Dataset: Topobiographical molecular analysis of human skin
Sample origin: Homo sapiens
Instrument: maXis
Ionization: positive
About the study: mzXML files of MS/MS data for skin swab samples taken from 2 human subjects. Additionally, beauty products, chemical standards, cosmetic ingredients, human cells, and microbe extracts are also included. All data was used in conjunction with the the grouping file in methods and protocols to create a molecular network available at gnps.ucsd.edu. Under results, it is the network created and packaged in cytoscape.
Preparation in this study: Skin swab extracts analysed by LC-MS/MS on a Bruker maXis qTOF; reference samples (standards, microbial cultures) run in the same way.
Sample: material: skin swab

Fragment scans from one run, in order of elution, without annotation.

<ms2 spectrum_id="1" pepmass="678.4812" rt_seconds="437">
<mz>139.111 145.100 155.099 163.078 165.128 200.126 231.124 256.172 283.261 284.260 285.705 337.104 338.106 339.110 365.134 366.139 379.254 439.273 487.338 669.034 674.520 674.968 675.075 675.466 676.941 678.487</mz>
<abundance>31 34 31 65 30 30 30 31 172 66 30 380 64 41 999 235 32 37 37 38 34 66 32 41 98 121</abundance>
</ms2>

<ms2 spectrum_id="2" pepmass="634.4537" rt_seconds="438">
<mz>122.062 133.085 137.133 175.145 188.100 200.126 219.124 221.144 283.263 284.267 285.271 329.234 337.100 339.712 365.135 407.278 452.821 593.446 622.934 624.910 630.945 631.403 631.446 631.501 631.942 632.446 632.918 634.457</mz>
<abundance>88 125 91 85 152 85 88 108 759 521 122 95 149 85 129 91 91 102 95 227 298 88 139 122 118 122 237 999</abundance>
</ms2>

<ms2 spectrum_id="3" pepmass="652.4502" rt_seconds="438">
<mz>124.078 133.086 134.085 165.090 245.196 251.182 273.213 283.260 284.266 285.144 289.135 290.196 304.699 307.156 337.104 338.106 339.116 395.370 469.255 522.364 605.401 625.535 637.438 638.375 643.938 649.422 650.441 652.454</mz>
<abundance>48 55 39 39 41 43 46 360 90 50 41 50 43 46 999 433 96 41 43 41 87 44 44 41 69 75 73 506</abundance>
</ms2>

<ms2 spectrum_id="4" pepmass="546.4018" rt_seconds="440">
<mz>123.123 136.058 163.075 175.100 187.108 201.117 233.072 245.131 251.172 267.154 268.159 283.262 284.255 305.167 337.103 338.219 355.236 383.210 383.237 416.376 433.382 463.973 526.431 537.314 543.252 543.460 544.375 546.404</mz>
<abundance>64 80 77 80 67 73 64 70 67 70 64 102 73 67 265 67 70 80 64 77 64 64 93 93 67 77 70 999</abundance>
</ms2>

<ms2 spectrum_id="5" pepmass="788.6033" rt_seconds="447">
<mz>93.066 112.083 116.110 117.091 119.087 173.153 180.070 184.075 195.073 203.101 207.078 228.118 231.196 239.172 280.144 293.218 329.223 337.103 351.170 351.212 419.306 477.317 478.312 553.256 704.798 771.582 786.464 788.608</mz>
<abundance>84 77 81 84 81 144 77 91 134 109 77 81 190 91 88 81 109 127 84 84 81 116 88 102 84 88 116 999</abundance>
</ms2>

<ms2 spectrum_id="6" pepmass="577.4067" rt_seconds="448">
<mz>89.059 125.095 133.085 153.135 233.079 261.109 263.137 266.216 285.211 299.244 309.278 310.282 337.103 338.105 340.101 359.226 365.134 431.291 496.423 521.342 557.402 558.407 565.354 568.899 569.397 575.373 575.446 577.410</mz>
<abundance>68 68 88 68 96 211 77 77 85 71 646 233 410 107 66 66 252 66 104 82 93 82 66 296 276 118 126 999</abundance>
</ms2>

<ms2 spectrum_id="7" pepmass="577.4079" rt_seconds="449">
<mz>179.066 261.107 262.115 263.120 265.132 267.152 309.279 310.281 337.104 338.103 339.112 347.221 365.137 366.142 380.332 456.271 497.410 501.375 539.395 560.862 568.904 569.393 569.892 571.370 571.915 574.886 575.393 577.410</mz>
<abundance>51 205 51 81 69 81 271 276 405 251 63 53 320 59 61 71 69 69 69 53 231 69 79 130 59 63 130 999</abundance>
</ms2>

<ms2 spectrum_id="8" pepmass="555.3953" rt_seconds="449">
<mz>111.111 113.100 133.086 151.148 261.144 283.152 289.160 295.171 299.243 301.166 309.279 310.280 362.276 366.132 371.101 479.391 521.358 525.809 539.402 545.316 546.884 547.382 549.358 549.863 550.370 553.297 553.374 555.399</mz>
<abundance>63 60 90 58 63 93 58 58 68 85 680 163 63 70 68 60 63 85 115 60 349 151 196 153 60 120 103 999</abundance>
</ms2>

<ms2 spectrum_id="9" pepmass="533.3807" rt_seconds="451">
<mz>121.100 133.084 135.116 175.079 195.101 196.091 211.034 238.985 262.118 298.168 305.160 309.277 310.281 349.178 365.131 404.255 428.290 454.205 462.381 474.312 518.812 519.364 524.871 525.372 525.884 527.354 531.361 533.385</mz>
<abundance>64 166 55 55 52 66 52 52 55 57 59 999 269 75 62 52 52 66 64 68 55 94 639 173 105 139 100 805</abundance>
</ms2>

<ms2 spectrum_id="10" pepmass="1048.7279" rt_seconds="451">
<mz>109.098 133.088 145.102 161.100 163.075 181.093 207.210 219.051 249.144 309.192 309.277 310.280 335.293 422.341 465.250 469.164 513.265 526.420 565.401 567.400 580.414 583.911 598.291 748.829 753.445 823.535 925.522 1048.736</mz>
<abundance>75 81 81 85 78 85 85 88 75 88 752 217 91 85 78 95 78 71 75 91 81 81 91 85 91 78 75 999</abundance>
</ms2>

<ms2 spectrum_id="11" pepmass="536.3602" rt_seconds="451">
<mz>129.089 177.116 213.037 234.114 240.096 284.181 295.257 295.691 299.168 309.277 310.280 315.001 318.699 337.102 349.182 374.292 415.217 524.869 525.367 525.444 525.876 527.347 527.846 528.347 533.380 533.888 534.388 536.364</mz>
<abundance>72 63 77 63 74 63 61 83 63 999 124 63 72 80 74 72 66 182 187 66 209 165 146 91 245 242 275 297</abundance>
</ms2>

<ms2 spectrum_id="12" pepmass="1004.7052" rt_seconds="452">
<mz>80.092 93.068 95.046 112.079 117.067 151.082 167.109 193.120 284.162 309.279 310.284 311.283 320.209 353.316 354.322 365.130 470.237 504.247 576.308 680.395 727.435 810.629 864.401 987.696 988.169 988.708 989.659 1004.708</mz>
<abundance>53 45 47 42 42 44 47 44 49 711 224 72 53 45 49 49 51 44 47 47 44 55 44 133 47 51 47 999</abundance>
</ms2>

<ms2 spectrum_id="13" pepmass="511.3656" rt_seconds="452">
<mz>97.068 135.125 157.119 167.142 174.068 178.109 195.146 231.036 244.080 248.250 265.245 267.159 291.192 309.276 310.279 317.231 370.329 405.347 473.364 495.345 501.871 502.857 503.361 503.547 505.334 505.833 506.336 509.401</mz>
<abundance>67 74 53 104 55 53 53 53 58 60 76 71 60 999 311 64 55 55 67 55 81 322 329 58 143 145 58 78</abundance>
</ms2>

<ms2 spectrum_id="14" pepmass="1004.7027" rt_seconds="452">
<mz>95.086 105.037 109.102 117.072 121.101 128.063 129.064 133.084 135.079 165.003 176.151 227.127 232.124 309.160 309.278 310.278 530.373 558.336 717.580 792.359 847.550 912.984 987.687 988.681 989.698 1001.729 1002.623 1004.707</mz>
<abundance>36 23 30 27 35 43 23 40 25 23 25 26 28 25 551 158 28 25 25 30 24 25 25 47 37 26 30 999</abundance>
</ms2>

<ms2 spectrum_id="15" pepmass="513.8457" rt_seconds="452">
<mz>133.082 165.092 169.019 177.112 178.088 213.110 227.126 240.106 247.243 265.248 309.277 310.279 311.282 370.742 393.207 430.787 481.355 482.371 494.842 502.856 503.356 503.856 505.339 505.840 506.338 511.369 511.864 513.849</mz>
<abundance>92 75 75 101 104 81 75 78 101 141 999 374 92 95 72 81 92 86 75 276 153 101 279 83 95 469 458 838</abundance>
</ms2>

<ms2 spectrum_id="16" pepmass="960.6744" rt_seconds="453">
<mz>93.070 99.045 109.103 121.100 125.097 133.102 169.125 209.149 227.129 247.130 308.210 308.290 309.278 310.281 365.163 398.265 398.733 447.177 497.165 551.289 711.463 808.965 899.518 916.580 943.653 944.653 957.620 960.684</mz>
<abundance>67 39 59 34 34 55 46 34 58 36 36 34 716 165 40 33 37 36 41 36 34 41 37 37 98 74 37 999</abundance>
</ms2>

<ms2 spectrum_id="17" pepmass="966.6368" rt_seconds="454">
<mz>110.099 133.072 135.116 136.084 143.085 225.146 226.161 234.193 245.193 309.276 310.287 353.260 359.027 365.251 390.252 455.354 497.272 539.390 629.440 649.930 704.334 734.444 907.029 961.679 962.682 963.701 964.667 966.644</mz>
<abundance>120 146 109 109 125 125 114 104 109 291 187 104 104 104 104 135 135 146 109 140 130 135 109 140 343 140 156 999</abundance>
</ms2>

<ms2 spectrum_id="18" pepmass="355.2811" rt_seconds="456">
<mz>95.089 97.100 113.081 123.112 127.112 139.112 145.104 149.130 153.135 155.144 172.143 182.163 191.175 209.191 213.181 233.232 247.237 248.150 258.158 283.252 295.284 303.306 304.312 321.314 321.688 325.195 331.302 355.284</mz>
<abundance>94 144 78 94 272 87 81 100 91 262 109 75 122 84 72 72 137 81 81 84 106 87 109 144 78 97 106 999</abundance>
</ms2>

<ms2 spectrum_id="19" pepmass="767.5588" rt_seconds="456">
<mz>97.104 108.103 121.101 123.117 125.052 149.131 155.094 193.118 212.889 221.132 227.176 229.185 235.137 235.192 249.110 284.276 309.269 311.307 337.110 377.271 395.275 396.279 463.673 672.524 673.523 758.989 764.410 764.530</mz>
<abundance>82 89 98 76 82 86 70 67 76 79 73 67 67 70 70 67 73 73 107 70 999 318 92 263 92 70 70 137</abundance>
</ms2>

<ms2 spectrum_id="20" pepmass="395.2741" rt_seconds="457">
<mz>91.054 98.958 108.081 113.975 121.104 128.987 130.997 132.996 141.963 147.118 159.117 163.152 165.072 173.135 199.143 265.075 313.161 321.316 331.174 333.168 349.186 350.193 360.263 367.200 372.201 381.364 393.218 395.277</mz>
<abundance>78 102 85 102 78 78 78 109 102 78 123 92 82 82 82 82 181 140 123 78 188 136 82 184 133 85 150 999</abundance>
</ms2>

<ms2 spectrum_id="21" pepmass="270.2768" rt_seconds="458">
<mz>96.086 109.100 133.053 135.045 139.076 193.195 209.029 210.105 244.269 253.209 268.158 270.279</mz>
<abundance>40 37 33 35 35 35 42 37 35 33 101 999</abundance>
</ms2>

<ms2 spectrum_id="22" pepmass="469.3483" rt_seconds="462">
<mz>105.064 121.100 133.129 139.113 147.167 152.142 161.180 173.190 175.155 177.169 197.193 201.229 205.258 213.179 229.223 239.223 243.223 253.270 271.244 293.300 356.297 376.371 435.455 449.526 450.533 453.477 466.475 467.480</mz>
<abundance>207 225 405 198 252 234 198 198 207 306 207 189 216 234 207 576 198 261 198 198 198 198 378 999 738 396 315 306</abundance>
</ms2>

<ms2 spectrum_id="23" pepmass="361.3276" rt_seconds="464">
<mz>105.033 133.083 151.096 163.074 164.078 165.080</mz>
<abundance>326 42 71 999 187 35</abundance>
</ms2>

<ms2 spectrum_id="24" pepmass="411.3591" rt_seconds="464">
<mz>105.068 109.100 126.135 142.074 149.022 173.101 177.090 197.132 213.156 243.183 255.164 262.157 272.162 327.219 353.226 370.333 377.302 378.399 392.343 395.346 395.409 396.418 397.330 400.219 402.234 409.325 411.361</mz>
<abundance>66 49 72 66 57 63 77 52 55 75 66 55 66 63 60 55 60 75 40 60 55 439 52 69 75 49 999</abundance>
</ms2>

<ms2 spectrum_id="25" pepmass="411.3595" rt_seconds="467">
<mz>91.055 94.070 97.063 107.082 119.088 128.002 131.079 133.063 143.086 147.110 151.148 161.129 163.070 171.114 175.116 183.108 185.134 193.186 273.259 279.137 281.223 282.231 309.258 312.198 358.228 393.362 396.410 411.359</mz>
<abundance>30 29 33 29 42 34 29 35 34 30 33 31 31 31 31 34 39 30 56 30 30 30 30 34 30 65 33 999</abundance>
</ms2>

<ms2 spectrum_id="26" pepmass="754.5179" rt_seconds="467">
<mz>123.086 133.084 147.108 170.080 175.145 196.102 224.231 255.069 277.233 309.206 309.271 311.295 312.294 337.106 347.243 366.146 383.183 395.243 411.353 421.279 437.327 514.311 535.403 546.384 670.398 751.383 751.588 752.577</mz>
<abundance>170 307 163 150 163 150 144 170 150 255 157 999 241 686 170 209 157 163 163 150 150 150 150 163 163 150 274 287</abundance>
</ms2>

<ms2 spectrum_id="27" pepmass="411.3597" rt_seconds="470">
<mz>95.092 105.068 107.049 107.087 109.100 119.087 123.117 129.070 135.114 137.097 143.083 145.064 159.119 159.141 160.116 174.136 177.088 201.128 205.193 265.276 307.261 325.302 393.343 394.331 394.362 396.414 409.357 411.362</mz>
<abundance>32 32 26 32 36 25 26 25 30 27 29 31 30 25 25 27 25 25 27 27 26 29 30 30 35 27 39 999</abundance>
</ms2>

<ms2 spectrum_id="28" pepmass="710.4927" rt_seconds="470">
<mz>133.086 311.293 312.293 337.097 365.135 366.137 367.144 401.218 707.449 708.441 708.464 708.482 708.607 710.501</mz>
<abundance>50 252 50 41 999 438 88 31 90 34 40 34 40 197</abundance>
</ms2>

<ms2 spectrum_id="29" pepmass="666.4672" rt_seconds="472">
<mz>123.117 133.083 177.108 185.085 200.137 212.150 227.130 227.181 311.294 312.296 314.109 325.195 332.238 335.184 353.073 362.788 365.127 377.216 481.391 569.436 608.424 647.472 649.418 660.929 663.450 663.490 664.494 666.470</mz>
<abundance>105 169 131 101 101 101 223 97 746 514 110 139 97 105 139 101 152 114 101 114 101 114 135 156 143 139 126 999</abundance>
</ms2>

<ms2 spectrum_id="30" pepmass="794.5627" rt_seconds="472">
<mz>110.095 117.088 121.068 125.097 141.114 147.075 167.099 171.140 227.203 228.129 301.176 325.202 333.166 351.197 355.183 387.233 391.360 414.431 492.376 624.407 656.464 745.528 779.556 790.621 791.618 792.473 792.621 794.564</mz>
<abundance>91 91 120 124 87 91 95 104 95 91 87 87 91 91 95 91 87 95 87 91 104 112 91 261 207 133 145 999</abundance>
</ms2>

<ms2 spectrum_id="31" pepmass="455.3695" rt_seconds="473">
<mz>91.053 92.056 107.083 117.090 125.097 143.105 156.183 159.115 173.149 174.133 191.133 199.128 231.194 232.195 239.238 283.113 289.241 301.089 313.264 314.278 350.198 361.328 383.303 413.379 416.315 433.249 434.073 455.369</mz>
<abundance>72 65 62 68 128 84 72 121 103 72 75 87 96 106 109 72 65 65 72 131 68 65 65 87 72 68 68 999</abundance>
</ms2>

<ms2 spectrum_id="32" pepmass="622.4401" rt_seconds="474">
<mz>133.085 135.114 141.090 166.093 193.114 240.052 251.197 261.150 270.707 283.151 305.181 310.166 311.295 312.297 319.192 333.193 357.247 365.137 399.185 404.730 426.382 463.274 603.490 613.925 619.445 620.428 620.463 622.443</mz>
<abundance>299 103 96 92 92 89 85 92 82 156 82 96 946 284 85 100 82 142 85 96 82 89 96 146 206 92 110 999</abundance>
</ms2>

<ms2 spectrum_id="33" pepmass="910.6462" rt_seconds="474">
<mz>117.091 117.114 121.100 145.104 159.121 185.091 189.126 205.075 245.182 267.092 283.113 331.119 348.289 395.318 434.210 554.476 575.400 621.404 725.516 879.682 905.702 906.707 907.630 907.698 908.480 908.637 908.719 910.653</mz>
<abundance>54 44 44 44 52 44 46 48 48 50 54 48 68 50 46 58 46 58 58 46 56 120 173 124 58 175 74 999</abundance>
</ms2>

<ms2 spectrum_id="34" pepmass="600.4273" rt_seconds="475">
<mz>95.085 124.083 204.139 239.092 245.134 251.163 253.215 261.110 287.142 311.295 312.297 317.699 319.221 320.743 338.124 365.132 366.141 369.063 395.386 411.345 412.305 425.348 454.654 517.386 591.916 591.966 592.411 600.433</mz>
<abundance>196 108 96 96 100 117 96 142 96 945 175 125 100 117 104 520 150 96 137 100 96 146 100 104 142 96 304 999</abundance>
</ms2>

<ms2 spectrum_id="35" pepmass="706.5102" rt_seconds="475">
<mz>107.089 110.074 136.102 163.072 227.128 234.184 295.237 317.164 365.135 366.137 367.144 367.251 377.305 378.329 667.698 687.558 704.476 706.515</mz>
<abundance>31 32 31 50 36 44 36 34 999 206 43 32 38 39 36 31 39 108</abundance>
</ms2>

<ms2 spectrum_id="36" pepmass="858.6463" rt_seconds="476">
<mz>111.115 133.081 135.079 141.165 149.095 193.195 201.159 212.031 236.123 245.040 253.107 270.246 311.292 330.154 349.262 409.162 439.225 449.315 539.269 547.367 637.335 677.452 717.505 771.461 823.460 825.978 841.626 858.646</mz>
<abundance>79 87 90 101 97 76 90 83 83 76 76 90 141 79 87 94 90 90 90 87 83 94 79 87 83 105 188 999</abundance>
</ms2>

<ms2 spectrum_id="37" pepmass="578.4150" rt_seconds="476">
<mz>96.953 135.116 141.128 221.112 236.245 245.224 261.100 262.108 262.249 263.249 267.156 279.226 300.293 303.197 309.205 311.293 312.298 337.096 365.137 392.359 418.321 494.796 548.417 562.516 563.523 569.901 570.901 578.416</mz>
<abundance>80 112 101 98 80 80 143 147 105 164 122 84 80 87 87 831 259 136 154 98 84 98 87 335 136 238 84 999</abundance>
</ms2>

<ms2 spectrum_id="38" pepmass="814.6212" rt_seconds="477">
<mz>131.070 177.110 233.141 245.177 250.177 268.178 270.838 274.196 274.229 309.058 311.180 319.171 331.198 349.217 353.222 365.139 423.215 459.283 469.370 495.300 497.315 522.358 612.333 709.576 772.399 797.589 798.600 814.626</mz>
<abundance>43 41 47 49 43 57 59 43 45 43 43 53 57 41 51 60 45 41 43 41 45 43 49 45 49 107 84 999</abundance>
</ms2>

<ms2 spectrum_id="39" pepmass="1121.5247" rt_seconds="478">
<mz>91.053 123.044 137.099 139.108 170.098 177.090 178.097 213.162 219.127 233.132 305.160 337.104 545.229 546.235 599.284 627.475 664.419 745.342 774.872 799.373 811.571 865.406 999.485 1000.482 1117.594 1117.833 1118.584 1121.532</mz>
<abundance>62 62 59 73 65 194 65 62 65 70 65 62 154 75 89 62 73 156 62 70 70 81 81 94 102 65 167 999</abundance>
</ms2>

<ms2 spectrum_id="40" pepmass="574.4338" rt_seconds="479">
<mz>129.048 137.006 161.129 178.091 203.180 212.228 245.146 255.231 261.108 312.265 337.101 338.104 360.240 365.135 370.221 436.292 497.375 524.414 538.376 554.406 559.441 571.386 572.428 574.436</mz>
<abundance>92 84 79 88 79 88 79 96 79 92 176 113 84 138 109 105 54 92 84 79 84 79 96 999</abundance>
</ms2>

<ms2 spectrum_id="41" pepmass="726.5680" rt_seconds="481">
<mz>95.085 109.100 133.097 137.136 145.102 147.116 199.134 227.132 233.162 265.147 283.155 301.202 313.272 339.316 384.349 435.236 436.242 453.243 471.252 483.356 532.471 539.402 691.464 709.547 710.557 711.516 724.565 726.570</mz>
<abundance>52 59 52 72 81 55 59 196 55 98 98 57 68 81 98 76 107 70 72 120 89 116 70 161 172 65 83 999</abundance>
</ms2>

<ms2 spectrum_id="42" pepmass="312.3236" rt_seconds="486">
<mz>105.033 105.066 109.099 134.110 149.059 158.022 161.094 193.159 201.165 205.120 209.112 211.172 237.224 239.172 257.188 275.062 275.202 295.229 296.194 310.303 312.325</mz>
<abundance>77 34 31 39 120 32 31 31 34 34 39 42 32 29 29 34 37 29 40 31 999</abundance>
</ms2>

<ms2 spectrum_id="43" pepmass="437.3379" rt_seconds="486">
<mz>95.087 107.084 120.098 121.100 149.134 159.118 161.133 173.128 177.132 187.147 195.119 199.112 212.133 213.134 215.178 216.148 225.125 227.123 233.126 233.160 235.151 241.157 243.164 314.313 390.385 391.336 419.376 437.340</mz>
<abundance>43 55 46 69 38 38 43 93 41 41 41 55 41 38 40 79 64 40 43 38 43 57 38 46 46 40 57 999</abundance>
</ms2>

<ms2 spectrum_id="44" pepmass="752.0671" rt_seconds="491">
<mz>115.109 117.091 137.062 137.134 173.154 174.147 267.120 268.162 275.168 277.222 313.239 319.214 337.102 429.274 519.804 561.368 601.437 708.227 737.626 737.734 743.072 743.548 748.463 749.410 749.479 750.416 750.475 752.074</mz>
<abundance>240 98 98 111 235 102 164 111 115 191 102 107 275 107 102 160 120 102 120 102 107 160 120 160 915 146 946 999</abundance>
</ms2>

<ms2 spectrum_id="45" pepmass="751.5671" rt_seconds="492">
<mz>115.111 117.092 173.117 175.131 193.148 225.149 227.125 233.175 263.204 267.122 289.248 323.190 337.105 365.124 387.249 397.325 451.337 487.329 493.244 505.362 709.027 733.517 743.067 748.499 748.661 749.412 749.484 751.576</mz>
<abundance>185 104 73 68 73 78 63 125 65 81 63 63 128 117 78 68 65 76 65 70 65 68 97 94 89 250 999 897</abundance>
</ms2>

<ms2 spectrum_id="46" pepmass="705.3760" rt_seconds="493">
<mz>105.036 123.119 163.076 165.085 193.084 233.184 239.088 244.139 279.153 298.082 309.267 337.123 343.157 365.135 366.142 373.108 379.254 446.182 451.197 493.342 585.424 586.429 629.470 658.473 667.495 702.440 702.962 705.381</mz>
<abundance>44 75 71 42 40 38 42 42 40 44 44 38 44 999 340 38 40 38 38 51 190 66 45 42 47 38 42 553</abundance>
</ms2>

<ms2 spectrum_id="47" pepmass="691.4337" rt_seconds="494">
<mz>97.102 109.098 117.089 121.102 125.096 189.109 211.095 227.126 228.129 341.238 359.246 377.224 379.257 397.220 398.222 415.233 416.236 420.210 483.366 484.370 485.373 653.457 654.464 655.471 672.473 688.506 689.466 691.438</mz>
<abundance>157 112 119 95 157 130 150 617 160 126 92 106 164 999 303 692 205 99 116 130 116 535 317 106 106 157 280 893</abundance>
</ms2>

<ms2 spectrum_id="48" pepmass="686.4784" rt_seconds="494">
<mz>97.100 123.113 125.095 153.092 171.098 189.110 227.127 228.129 309.275 368.151 397.221 398.221 413.211 415.231 416.234 416.274 483.365 484.368 533.416 603.434 604.435 651.441 653.457 654.468 655.472 671.472 684.540 686.487</mz>
<abundance>180 93 304 91 87 87 999 149 69 75 684 115 127 886 191 98 639 220 67 87 133 129 637 415 75 180 73 98</abundance>
</ms2>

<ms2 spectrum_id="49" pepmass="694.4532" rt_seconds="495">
<mz>93.073 97.102 108.085 125.095 135.086 153.093 163.111 166.129 167.109 171.103 185.118 241.076 255.225 268.224 291.212 297.218 377.225 381.101 415.241 485.397 505.346 558.449 655.470 679.482 691.447 691.503 692.461 694.456</mz>
<abundance>35 34 29 47 29 32 45 38 32 30 30 33 29 29 35 32 32 44 39 42 52 37 30 32 69 40 57 999</abundance>
</ms2>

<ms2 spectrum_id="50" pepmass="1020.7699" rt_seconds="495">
<mz>91.053 111.046 117.091 119.093 130.068 131.082 140.119 142.076 143.081 152.079 153.088 173.151 191.087 231.192 232.198 277.157 289.233 327.202 351.215 395.220 406.312 499.260 533.381 690.499 1003.743 1017.687 1018.664 1020.776</mz>
<abundance>109 53 58 56 61 58 61 61 56 53 63 104 53 86 71 53 58 53 56 56 63 58 78 61 71 66 68 999</abundance>
</ms2>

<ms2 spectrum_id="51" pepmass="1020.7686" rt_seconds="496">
<mz>115.111 119.085 127.113 147.075 173.117 173.156 177.116 191.140 209.121 227.125 231.191 233.175 249.154 263.098 267.031 273.193 296.214 332.119 347.278 349.173 493.307 531.372 605.398 716.516 720.332 1003.754 1018.650 1020.777</mz>
<abundance>44 36 41 39 36 79 48 41 38 43 75 43 36 38 36 36 36 38 36 39 36 36 39 39 38 63 43 999</abundance>
</ms2>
